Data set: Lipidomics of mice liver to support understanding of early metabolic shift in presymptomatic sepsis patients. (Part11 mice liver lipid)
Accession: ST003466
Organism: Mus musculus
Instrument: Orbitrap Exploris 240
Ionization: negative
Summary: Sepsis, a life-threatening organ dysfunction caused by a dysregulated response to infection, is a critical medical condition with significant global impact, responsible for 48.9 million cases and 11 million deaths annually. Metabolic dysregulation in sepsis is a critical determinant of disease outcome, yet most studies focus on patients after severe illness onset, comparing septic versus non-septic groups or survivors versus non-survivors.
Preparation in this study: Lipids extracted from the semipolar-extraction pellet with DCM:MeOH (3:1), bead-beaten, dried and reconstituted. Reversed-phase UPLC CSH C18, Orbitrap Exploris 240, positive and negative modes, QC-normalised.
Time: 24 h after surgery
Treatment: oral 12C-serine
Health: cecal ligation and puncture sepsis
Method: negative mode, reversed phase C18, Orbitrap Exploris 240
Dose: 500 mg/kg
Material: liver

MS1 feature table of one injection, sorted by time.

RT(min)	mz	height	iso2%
10.21	318.937	5.4e4	-
10.21	1154.486	5.4e4	-
10.21	281.950	5.1e4	-
10.21	205.988	5.0e4	-
10.22	924.594	1.5e5	-
10.22	271.921	1.1e5	-
10.22	313.968	7.5e4	-
10.22	761.357	6.0e4	-
10.22	299.919	5.8e4	-
10.22	846.576	5.4e4	-
10.23	679.496	2.0e5	-
10.23	784.511	1.6e5	-
10.23	795.466	1.0e5	-
10.23	746.487	6.0e4	-
10.23	678.499	5.8e4	-
10.24	986.564	8.1e4	-
10.25	762.352	9.1e4	-
10.25	925.598	8.2e4	-
10.25	794.570	5.6e4	-
10.26	750.325	2.5e5	90
10.26	747.484	2.0e5	-
10.26	760.354	1.4e5	-
10.28	248.900	1.0e5	-
10.28	226.966	6.8e4	-
10.28	297.003	5.3e4	-
10.29	508.876	9.9e4	-
10.29	322.887	5.0e4	-
10.30	440.889	1.9e5	-
10.30	378.918	1.3e5	-
10.30	294.885	8.9e4	-
10.30	274.960	8.7e4	-
10.30	321.904	7.4e4	-
10.30	246.965	6.9e4	-
10.30	638.833	5.7e4	-
10.31	372.901	1.7e5	-
10.31	576.863	7.3e4	-
10.31	378.858	5.2e4	-
10.31	446.905	5.1e4	-
10.32	310.931	1.4e5	-
10.32	255.822	1.3e5	-
10.32	753.325	1.2e5	28
10.32	263.889	9.9e4	-
10.32	434.872	9.7e4	-
10.32	570.846	9.6e4	-
10.32	502.859	7.8e4	-
10.32	259.816	5.4e4	-
10.33	207.837	2.3e5	-
10.33	205.840	2.2e5	-
10.33	215.868	2.1e5	-
10.33	288.936	2.0e5	17
10.33	217.866	1.6e5	-
10.33	261.892	1.4e5	-
10.33	494.106	1.4e5	29
10.33	257.819	1.4e5	-
10.33	209.834	8.3e4	-
10.33	231.917	8.1e4	-
10.33	736.528	6.5e4	-
10.33	220.814	5.0e4	-
10.33	228.846	5.0e4	-
10.34	229.921	1.1e5	-
10.34	492.109	1.1e5	-
10.34	223.839	5.5e4	-
10.35	502.137	1.8e5	-
10.35	512.166	1.5e5	-
10.35	308.908	9.6e4	-
10.36	1230.419	8.4e4	-
10.36	348.984	8.3e4	-
10.36	543.224	7.5e4	-
10.36	1024.448	5.5e4	-
10.36	893.610	5.2e4	-
10.37	1078.463	1.0e5	-
10.37	1163.434	7.9e4	-
10.37	1096.448	7.2e4	-
10.37	1225.404	5.5e4	-
10.39	1033.474	2.5e5	-
10.39	377.273	1.6e5	-
10.39	504.135	1.0e5	-
10.39	789.612	7.3e4	-
10.39	1050.447	6.8e4	-
10.39	514.163	6.3e4	-
10.39	976.454	5.3e4	-
10.39	972.440	5.0e4	-
10.40	1094.441	2.7e5	-
10.40	1025.453	1.7e5	-
10.40	968.502	9.3e4	-
10.40	1101.465	8.9e4	-
10.40	1087.425	8.4e4	-
10.40	522.195	7.7e4	-
10.40	1038.426	7.7e4	-
10.40	984.457	7.6e4	-
10.40	1126.461	5.5e4	-
10.40	926.501	5.5e4	-
10.41	1027.459	2.1e5	-
10.41	892.484	1.9e5	-
10.41	996.502	1.5e5	-
10.41	827.497	1.1e5	-
10.41	892.605	1.0e5	-
10.41	960.474	7.8e4	-
10.41	1016.493	7.6e4	-
10.41	513.168	5.6e4	-
